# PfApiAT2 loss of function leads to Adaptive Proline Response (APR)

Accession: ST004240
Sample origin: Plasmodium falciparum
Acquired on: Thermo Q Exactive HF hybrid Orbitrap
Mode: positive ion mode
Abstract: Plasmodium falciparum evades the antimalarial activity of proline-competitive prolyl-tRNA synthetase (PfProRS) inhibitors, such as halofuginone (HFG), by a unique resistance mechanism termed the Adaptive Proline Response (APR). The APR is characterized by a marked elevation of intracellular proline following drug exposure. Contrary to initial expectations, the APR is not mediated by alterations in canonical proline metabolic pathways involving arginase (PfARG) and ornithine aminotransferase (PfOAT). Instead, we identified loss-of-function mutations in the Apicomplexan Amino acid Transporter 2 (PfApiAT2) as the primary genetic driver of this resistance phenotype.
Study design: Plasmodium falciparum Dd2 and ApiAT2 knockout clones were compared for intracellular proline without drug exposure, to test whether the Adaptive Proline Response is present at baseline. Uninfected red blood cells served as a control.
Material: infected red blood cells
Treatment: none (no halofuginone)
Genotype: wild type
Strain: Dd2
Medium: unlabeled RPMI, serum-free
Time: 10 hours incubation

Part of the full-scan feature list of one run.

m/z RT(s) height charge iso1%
118.065 274 1.1e6 - -
187.218 274 1.1e6 - -
220.081 275 2.9e5 - -
215.088 275 2.5e5 - -
80.948 275 5.1e5 - -
214.100 275 2.8e5 - -
139.050 276 2.0e6 - -
338.340 276 4.6e5 - -
284.347 276 3.5e5 - -
186.238 276 3.1e5 - -
186.201 276 2.5e5 - -
334.348 276 2.4e5 - -
715.061 276 2.2e5 - -
190.071 276 5.3e5 - -
146.980 276 4.5e5 - -
499.056 276 2.4e5 - -
334.354 276 2.3e5 - -
82.945 276 2.2e5 - -
342.043 277 2.4e5 - -
186.249 277 2.2e5 - -
187.218 277 1.2e6 - -
130.050 277 8.1e5 - -
284.314 277 3.7e5 - -
599.503 277 7.2e5 1 45
172.060 277 2.6e5 - -
141.000 278 1.9e6 1 8
625.517 278 3.9e5 - -
313.273 278 3.0e5 - -
215.088 278 2.7e5 - -
601.519 278 9.8e5 1 42
284.347 278 3.8e5 - -
603.534 279 9.3e5 1 42
334.337 280 9.5e5 - -
338.050 280 6.6e5 - -
362.341 280 6.4e5 - -
270.315 280 5.0e5 - -
284.318 280 3.6e5 - -
713.065 280 3.1e5 - -
298.346 280 2.8e5 - -
348.325 280 2.3e5 - -
182.081 280 2.3e5 - -
335.008 280 2.2e5 - -
334.277 280 4.6e5 - -
332.330 280 4.6e5 - -
575.502 281 3.2e5 1 49
577.517 281 2.3e5 - -
216.096 281 2.4e5 - -
333.618 281 2.2e5 - -
351.308 281 2.7e5 - -
83.576 282 1.0e6 - -
286.273 282 3.8e5 - -
448.050 282 3.3e5 - -
170.154 282 3.0e5 - -
83.827 282 3.0e5 - -
177.050 282 1.8e6 - -
408.415 282 5.4e5 - -
446.053 282 4.8e5 - -
304.299 282 3.7e5 - -
368.424 282 4.2e5 - -
359.305 283 2.6e5 - -
209.201 283 2.6e5 - -
179.040 283 2.5e5 - -
407.412 283 2.2e6 - -
203.220 283 1.7e6 - -
160.023 283 3.5e5 - -
98.512 283 2.7e5 - -
711.067 283 2.4e5 - -
187.218 283 1.6e6 1 17
86.096 283 7.8e5 - -
409.409 283 7.1e5 - -
200.237 283 3.2e5 - -
214.079 283 2.9e5 - -
348.289 284 1.5e6 1 26
88.039 284 1.3e6 - -
142.159 284 3.7e5 - -
272.294 284 2.4e5 - -
74.096 284 1.7e6 - -
128.143 285 4.5e5 - -
184.206 285 3.1e5 - -
410.412 285 2.4e5 - -
331.303 285 2.2e5 - -
316.284 285 2.2e5 - -
185.934 285 4.2e5 - -
186.512 285 4.1e5 - -
262.180 285 2.6e5 - -
216.095 285 2.6e5 - -
74.024 285 1.1e6 - -
312.362 285 2.5e5 - -
330.300 285 9.2e5 - -
377.145 285 4.0e5 - -
215.089 286 3.0e5 - -
244.263 286 8.5e5 1 23
230.247 286 5.3e5 - -
218.211 286 4.7e5 - -
122.081 287 3.0e5 - -
144.982 287 1.6e6 - -
317.324 287 7.7e5 - -
146.980 287 6.2e5 - -
274.274 287 3.1e5 - -
70.029 287 2.4e5 - -
